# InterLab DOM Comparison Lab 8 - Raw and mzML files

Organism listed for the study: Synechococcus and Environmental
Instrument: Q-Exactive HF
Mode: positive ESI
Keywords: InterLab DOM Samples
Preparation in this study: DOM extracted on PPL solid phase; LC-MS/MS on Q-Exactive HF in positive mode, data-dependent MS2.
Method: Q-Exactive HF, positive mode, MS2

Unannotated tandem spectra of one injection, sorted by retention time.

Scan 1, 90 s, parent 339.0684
strong (>30%): 316.052 84.960
medium (5-30%): 334.062 306.068 301.694 298.044 288.058 120.981 102.971
weak (<5%): 172.992

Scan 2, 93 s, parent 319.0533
strong (>30%): 250.006 231.995 218.894
medium (5-30%): 301.697 273.021 255.011 218.907 124.054

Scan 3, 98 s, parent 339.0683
strong (>30%): 316.052 84.960
medium (5-30%): 339.068 334.062 306.068 298.042 288.057 220.933 220.901 102.971

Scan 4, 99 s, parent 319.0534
strong (>30%): 255.011 250.006 231.995 220.088
medium (5-30%): 301.698 273.022 267.065 213.985
weak (<5%): 86.970 69.018

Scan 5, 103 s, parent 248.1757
strong (>30%): 248.176
weak (<5%): 149.107 133.892 100.076 88.076

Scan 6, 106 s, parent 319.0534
strong (>30%): 255.011 250.006 231.995 216.139
medium (5-30%): 301.688 273.022 216.126 213.985 93.055
weak (<5%): 247.738

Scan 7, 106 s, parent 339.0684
strong (>30%): 316.053 84.960
medium (5-30%): 334.063 306.068 298.042 288.057 221.122 221.108 120.981 102.971

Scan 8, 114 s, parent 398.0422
strong (>30%): 375.026 357.016 282.979
medium (5-30%): 398.042 300.990 296.995 264.969
weak (<5%): 217.038 201.007 182.996

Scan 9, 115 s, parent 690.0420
strong (>30%): 371.980
medium (5-30%): 627.277 469.143 464.028 315.208 303.034 269.948 263.057 205.987 128.967

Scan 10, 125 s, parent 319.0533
strong (>30%): 255.011 250.005 231.995
medium (5-30%): 301.691 273.022 213.984
weak (<5%): 287.027 278.027 93.055 81.006

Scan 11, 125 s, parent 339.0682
strong (>30%): 316.052 298.090 84.960
medium (5-30%): 334.063 298.042 288.058 220.939 220.927 220.908 102.971

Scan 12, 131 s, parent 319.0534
strong (>30%): 255.011 250.006 231.995 218.889
medium (5-30%): 278.027 273.021 213.985
weak (<5%): 301.684 156.002 121.165
